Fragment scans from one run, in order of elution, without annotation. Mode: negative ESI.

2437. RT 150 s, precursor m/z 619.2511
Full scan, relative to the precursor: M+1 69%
- Dominant, 50-100%: 543.202
- Intermediate, 15-50%: 485.187,515.208
- Minor, 0-15%: 152.997,459.244,516.210,545.228,575.238,587.183,615.264

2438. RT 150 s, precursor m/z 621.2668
- Dominant, 50-100%: 545.215
- Minor, 0-15%: 122.973,487.213,515.208,517.226,543.205,547.225,577.241,619.213

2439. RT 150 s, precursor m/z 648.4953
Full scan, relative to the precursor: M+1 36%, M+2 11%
- Dominant, 50-100%: 201.148
- Minor, 0-15%: 196.027,464.305,545.208

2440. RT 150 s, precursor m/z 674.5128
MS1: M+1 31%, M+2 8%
- Dominant, 50-100%: 201.148,648.456
- Minor, 0-15%: 61.992,122.979,137.982,190.017,193.082,196.023,205.021,211.104,222.035,446.300,464.290,483.257,484.274,490.314,611.339,616.255,630.225,648.224

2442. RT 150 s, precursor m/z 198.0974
- Dominant, 50-100%: 58.030,61.992,80.967,109.042,127.053
- Intermediate, 15-50%: 42.003,43.022,44.997,59.018,60.021,62.990,65.996,79.960,81.952,82.964,86.024,87.059,88.042,92.995,93.971,95.930,98.062,99.079,110.038,111.042,112.038,125.037,179.982

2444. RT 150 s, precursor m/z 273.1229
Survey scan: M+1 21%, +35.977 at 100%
- Dominant, 50-100%: 59.013
- Minor, 0-15%: 74.021,79.960,82.034,94.980,104.034,110.026,122.976,130.058,137.989,195.146,213.182

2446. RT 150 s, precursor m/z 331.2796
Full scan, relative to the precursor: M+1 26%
- Dominant, 50-100%: 137.985
- Intermediate, 15-50%: 59.011,79.955,80.966,94.980,96.960,120.980,148.033,155.022,162.037,171.101,185.144,189.079,192.071,195.127,196.039,198.991,199.994,201.058,211.133,213.089,215.038,231.146,236.114,258.927,287.268,307.257,329.230

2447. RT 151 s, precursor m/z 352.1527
- Dominant, 50-100%: 61.988
- Minor, 0-15%: 122.978,137.979,256.247

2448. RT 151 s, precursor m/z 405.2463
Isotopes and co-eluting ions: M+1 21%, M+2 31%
- Dominant, 50-100%: 59.015,61.985,85.030,91.042,113.024,122.979,136.934,138.938,169.096,297.003,369.191
- Intermediate, 15-50%: 57.034,79.956,119.974,137.975,140.874,179.035,181.113,186.107,215.007,242.142,255.234,262.182,269.013,299.021,309.273,329.230,351.231

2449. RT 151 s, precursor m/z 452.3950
- Dominant, 50-100%: 309.280
- Intermediate, 15-50%: 225.160,386.199
- Minor, 0-15%: 61.989,79.953,80.911,122.979,124.966,136.005,137.980,145.055,246.043,256.238,283.113,294.171,305.164,306.253,308.258,310.082,323.298,324.033,325.092,333.232,334.231,336.919,368.238,434.331,437.330

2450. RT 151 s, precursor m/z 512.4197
- Dominant, 50-100%: 309.278
- Intermediate, 15-50%: 59.014
- Minor, 0-15%: 452.326

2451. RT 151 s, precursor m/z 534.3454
- Dominant, 50-100%: 309.275
- Intermediate, 15-50%: 59.015,329.250,331.263
- Minor, 0-15%: 44.999,60.993,61.991,80.915,122.975,124.008,137.984,158.120,242.046,307.269,330.256,452.347,471.282

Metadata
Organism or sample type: Haliotis discus hannai
Instrument: ABI Sciex 5600 TripleTOF
Preparation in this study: Hepatopancreas of three pooled abalones ground in liquid nitrogen, extracted with methanol:acetonitrile:water 2:2:1, dried and reconstituted; HILIC UHPLC (BEH Amide) on TripleTOF 6600, positive and negative mode.
Acclimation: 30 °C for 62 days
Method: negative ion mode, HILIC
Material: hepatopancreas
Treatment: 31 °C acute heat for 3 hours
Sample: chromatography: HILIC; Acquity UPLC BEH Amide (100 x 2.1mm, 1.7µm)
Dataset: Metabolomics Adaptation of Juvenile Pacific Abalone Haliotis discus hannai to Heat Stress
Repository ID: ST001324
